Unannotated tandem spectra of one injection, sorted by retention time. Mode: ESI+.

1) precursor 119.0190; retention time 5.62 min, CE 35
1) 63.342 779
2) 69.633 765
3) 86.993 999
4) 87.294 795
5) 100.085 751

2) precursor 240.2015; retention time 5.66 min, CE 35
1) 52.996 739
2) 58.923 791
3) 99.080 730
4) 240.203 999

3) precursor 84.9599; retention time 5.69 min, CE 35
1) 56.965 999
2) 63.639 707
3) 66.641 712
4) 69.286 711
5) 70.300 770
6) 74.314 773

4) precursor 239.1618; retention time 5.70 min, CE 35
1) 63.902 192
2) 72.014 194
3) 99.958 200
4) 236.074 191
5) 239.162 999

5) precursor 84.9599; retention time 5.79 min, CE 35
1) 55.579 939
2) 55.820 983
3) 70.820 999

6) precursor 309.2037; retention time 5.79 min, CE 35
1) 59.561 159
2) 62.832 153
3) 63.240 155
4) 64.152 189
5) 64.801 151
6) 76.009 144
7) 80.277 149
8) 82.452 141
9) 196.122 158
10) 309.204 999

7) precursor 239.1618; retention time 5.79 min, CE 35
1) 51.945 305
2) 73.047 546
3) 89.060 267
4) 91.058 318
5) 225.062 309
6) 239.162 999

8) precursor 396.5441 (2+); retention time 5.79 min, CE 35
1) 50.098 122
2) 50.626 119
3) 59.209 126
4) 62.591 137
5) 63.675 125
6) 84.208 127
7) 91.154 125
8) 91.679 128
9) 105.930 143
10) 114.038 193
11) 136.062 999
12) 149.204 142
13) 173.535 275
14) 186.755 127
15) 198.173 124
16) 219.572 139
17) 232.456 119
18) 236.212 132
19) 318.898 217
20) 319.849 132
21) 346.259 132
22) 706.193 146

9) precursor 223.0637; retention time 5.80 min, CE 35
1) 73.047 393
2) 75.889 244
3) 109.102 233
4) 149.024 658
5) 209.012 999
6) 223.065 345

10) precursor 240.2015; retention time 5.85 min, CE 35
1) 72.072 386
2) 82.031 551
3) 160.968 488
4) 177.091 510
5) 240.202 999

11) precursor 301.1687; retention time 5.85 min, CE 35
1) 50.954 348
2) 56.965 380
3) 84.960 949
4) 89.121 321
5) 161.012 440
6) 233.143 356
7) 301.170 999

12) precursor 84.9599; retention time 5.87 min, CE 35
1) 58.866 779
2) 61.910 811
3) 70.368 999
4) 70.833 789

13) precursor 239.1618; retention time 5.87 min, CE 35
1) 73.047 406
2) 80.080 323
3) 103.882 310
4) 201.980 279
5) 239.163 999

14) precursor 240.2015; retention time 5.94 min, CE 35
1) 63.080 517
2) 139.981 537
3) 157.847 592
4) 158.813 511
5) 240.203 999

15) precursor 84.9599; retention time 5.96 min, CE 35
1) 53.496 893
2) 54.310 956
3) 57.815 927
4) 58.609 999
5) 58.819 885
6) 59.392 771
7) 59.413 724
8) 69.083 857
9) 69.884 842

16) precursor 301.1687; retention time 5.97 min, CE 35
1) 84.960 675
2) 161.012 436
3) 201.872 340
4) 233.143 612
5) 301.170 999

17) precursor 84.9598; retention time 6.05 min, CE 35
1) 54.293 968
2) 62.430 884
3) 62.490 999
4) 63.129 903

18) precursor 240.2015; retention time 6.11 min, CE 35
1) 88.874 395
2) 126.040 413
3) 127.961 427
4) 223.920 395
5) 240.202 999

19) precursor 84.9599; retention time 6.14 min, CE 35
1) 56.965 999
2) 60.804 684
3) 63.993 767
4) 68.728 686
5) 68.854 656
6) 71.936 697
7) 74.330 674

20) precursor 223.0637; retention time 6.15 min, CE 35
1) 51.975 166
2) 93.070 196
3) 149.024 382
4) 209.012 999
5) 223.065 233

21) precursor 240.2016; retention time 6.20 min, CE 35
1) 58.006 675
2) 80.022 691
3) 129.869 708
4) 240.202 999

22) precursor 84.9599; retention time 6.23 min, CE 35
1) 83.473 964
2) 84.621 999

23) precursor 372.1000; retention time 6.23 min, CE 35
1) 61.011 62
2) 73.047 999
3) 74.025 43
4) 74.047 146
5) 74.050 102
6) 85.902 43
7) 91.058 815
8) 92.057 120
9) 92.061 93
10) 101.060 42
11) 129.055 47
12) 150.115 45
13) 226.203 43
14) 268.001 73
15) 268.979 157
16) 269.980 238
17) 284.031 51
18) 285.011 383
19) 286.011 501
20) 300.063 51
21) 355.071 101
22) 356.072 547

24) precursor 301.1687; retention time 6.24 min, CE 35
1) 56.965 460
2) 74.905 364
3) 84.960 848
4) 134.853 334
5) 156.994 335
6) 179.171 360
7) 211.026 354
8) 245.204 370
9) 284.072 354
10) 301.170 999

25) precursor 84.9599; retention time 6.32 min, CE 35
1) 56.203 926
2) 64.569 867
3) 75.273 999

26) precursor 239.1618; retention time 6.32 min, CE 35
1) 55.252 255
2) 63.096 295
3) 136.816 250
4) 149.240 286
5) 173.546 677
6) 239.163 999

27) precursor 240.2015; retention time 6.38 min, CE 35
1) 73.009 541
2) 169.149 395
3) 181.130 415
4) 215.958 426
5) 240.203 999

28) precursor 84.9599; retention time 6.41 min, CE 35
1) 53.842 999

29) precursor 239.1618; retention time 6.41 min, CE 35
1) 73.047 365
2) 90.000 279
3) 195.130 283
4) 239.163 999

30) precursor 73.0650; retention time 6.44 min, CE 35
1) 55.054 999
2) 73.065 607

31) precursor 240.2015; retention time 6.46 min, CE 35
1) 50.991 817
2) 63.967 913
3) 189.124 999
4) 196.954 830
5) 201.854 942

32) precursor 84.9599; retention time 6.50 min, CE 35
1) 52.137 992
2) 56.504 990
3) 57.965 989
4) 72.632 999
5) 78.133 977
6) 82.627 962

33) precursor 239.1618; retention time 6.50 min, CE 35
1) 65.940 234
2) 96.063 280
3) 129.836 260
4) 239.163 999

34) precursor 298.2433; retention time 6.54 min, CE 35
1) 121.833 86
2) 128.936 98
3) 149.973 118
4) 149.982 115
5) 149.999 98
6) 167.944 100
7) 172.099 114
8) 175.135 94
9) 298.244 999

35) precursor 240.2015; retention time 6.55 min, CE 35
1) 104.036 733
2) 104.129 747
3) 150.901 861
4) 207.167 685
5) 215.122 944
6) 240.202 999

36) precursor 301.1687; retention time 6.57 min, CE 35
1) 84.960 953
2) 107.857 292
3) 142.122 331
4) 149.961 340
5) 149.996 469
6) 150.004 560
7) 150.039 332
8) 301.170 999

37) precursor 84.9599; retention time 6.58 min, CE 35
1) 51.946 846
2) 60.970 903
3) 72.874 999

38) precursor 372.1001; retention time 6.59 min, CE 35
1) 53.967 43
2) 61.011 68
3) 73.047 999
4) 74.047 165
5) 74.050 137
6) 74.948 48
7) 76.037 45
8) 91.058 884
9) 92.057 135
10) 92.061 73
11) 103.039 177
12) 148.852 44
13) 206.989 56
14) 268.000 62
15) 268.979 199
16) 269.979 205
17) 285.011 420
18) 286.011 546
19) 355.071 72
20) 356.072 601

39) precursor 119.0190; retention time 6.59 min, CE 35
1) 62.808 678
2) 63.685 620
3) 93.258 521
4) 105.004 999
5) 106.681 535
6) 115.830 544

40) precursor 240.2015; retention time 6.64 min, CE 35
1) 66.913 445
2) 80.979 516
3) 140.043 495
4) 181.045 539
5) 223.967 519
6) 240.202 999

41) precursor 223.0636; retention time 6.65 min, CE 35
1) 65.035 203
2) 81.070 236
3) 149.024 571
4) 149.966 272
5) 149.974 270
6) 149.992 226
7) 150.001 343
8) 150.008 225
9) 150.017 230
10) 209.013 999
11) 223.064 328

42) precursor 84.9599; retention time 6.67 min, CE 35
1) 54.930 983
2) 61.815 970
3) 75.960 999

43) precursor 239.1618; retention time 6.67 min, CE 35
1) 61.003 284
2) 73.047 365
3) 81.922 315
4) 239.162 999

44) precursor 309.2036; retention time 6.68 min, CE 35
1) 80.948 157
2) 84.064 134
3) 99.976 117
4) 309.205 999

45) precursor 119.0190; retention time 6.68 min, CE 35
1) 50.064 591
2) 51.723 594
3) 51.752 647
4) 54.811 627
5) 62.836 585
6) 72.518 573
7) 82.341 544
8) 83.991 698
9) 88.835 629
10) 91.054 999

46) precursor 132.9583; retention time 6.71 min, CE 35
1) 58.921 77
2) 68.983 465
3) 73.065 999
4) 86.993 689
5) 90.918 83
6) 105.004 737
7) 119.019 358

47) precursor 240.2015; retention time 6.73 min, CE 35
1) 51.066 428
2) 56.066 411
3) 108.996 467
4) 136.974 515
5) 174.887 445
6) 222.187 489
7) 240.203 999

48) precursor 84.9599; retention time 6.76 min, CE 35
1) 59.043 926
2) 63.697 999
3) 66.524 845
4) 76.720 909
5) 82.839 927

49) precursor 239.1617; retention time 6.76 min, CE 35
1) 73.044 300
2) 89.060 314
3) 178.862 329
4) 194.841 300
5) 239.162 999

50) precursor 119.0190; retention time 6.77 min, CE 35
1) 54.847 798
2) 56.044 808
3) 56.783 867
4) 67.156 809
5) 71.097 999
6) 94.513 804

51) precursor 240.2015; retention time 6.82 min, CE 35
1) 50.263 380
2) 60.950 373
3) 69.780 442
4) 72.273 434
5) 77.803 440
6) 82.446 446
7) 87.429 435
8) 89.284 422
9) 96.587 393
10) 101.304 433
11) 146.725 422
12) 173.536 756
13) 184.380 410
14) 240.203 999

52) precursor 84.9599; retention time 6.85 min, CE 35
1) 51.755 912
2) 56.965 976
3) 58.437 949
4) 68.151 967
5) 70.777 999
6) 72.404 791

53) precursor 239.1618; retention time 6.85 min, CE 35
1) 57.070 182
2) 168.111 222
3) 194.097 194
4) 236.288 200
5) 239.163 999

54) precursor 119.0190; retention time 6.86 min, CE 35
1) 50.871 753
2) 51.800 796
3) 53.216 791
4) 57.739 999
5) 64.474 849
6) 67.503 783
7) 69.533 835
8) 86.386 896
9) 96.083 830
10) 108.739 806

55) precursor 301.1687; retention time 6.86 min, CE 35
1) 56.965 468
2) 84.960 999
3) 104.098 248
4) 141.853 248
5) 157.967 250
6) 198.256 239
7) 199.178 283
8) 202.930 245
9) 301.170 823

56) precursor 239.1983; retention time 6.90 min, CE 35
1) 57.070 107
2) 73.047 124
3) 146.148 111
4) 196.000 78
5) 199.927 77
6) 239.199 999

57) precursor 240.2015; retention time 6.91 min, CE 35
1) 64.013 466
2) 67.940 380
3) 81.095 430
4) 116.104 395
5) 183.232 420
6) 240.203 999

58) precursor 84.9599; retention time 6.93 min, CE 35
1) 51.065 861
2) 51.491 838
3) 52.548 939
4) 52.883 838
5) 73.536 999
6) 79.725 821
7) 79.940 886

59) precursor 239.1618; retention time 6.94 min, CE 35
1) 51.013 248
2) 73.047 328
3) 94.053 266
4) 110.936 282
5) 239.162 999

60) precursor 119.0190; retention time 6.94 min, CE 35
1) 50.634 538
2) 50.642 548
3) 61.115 597
4) 61.950 581
5) 62.861 530
6) 63.119 611
7) 63.343 541
8) 63.675 519
9) 66.464 581
10) 73.385 545
11) 80.744 571
12) 91.054 999
13) 111.651 640
14) 115.090 597
15) 116.564 731

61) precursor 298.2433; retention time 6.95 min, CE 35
1) 59.045 98
2) 62.974 83
3) 83.011 88
4) 229.842 98
5) 298.245 999

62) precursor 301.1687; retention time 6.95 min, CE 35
1) 56.965 379
2) 84.960 853
3) 149.977 279
4) 149.995 408
5) 258.882 269
6) 273.175 389
7) 301.170 999

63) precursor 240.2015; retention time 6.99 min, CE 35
1) 51.638 489
2) 55.421 479
3) 60.356 436
4) 70.502 477
5) 110.296 496
6) 140.654 512
7) 140.692 441
8) 173.535 999
9) 181.802 471
10) 185.874 492
11) 240.202 904

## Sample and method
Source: Vibrio cholerae
MS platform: Thermo Fusion Orbitrap
Material: bacterial cells
Method: rp pos
Strain: N16961 background
Sample: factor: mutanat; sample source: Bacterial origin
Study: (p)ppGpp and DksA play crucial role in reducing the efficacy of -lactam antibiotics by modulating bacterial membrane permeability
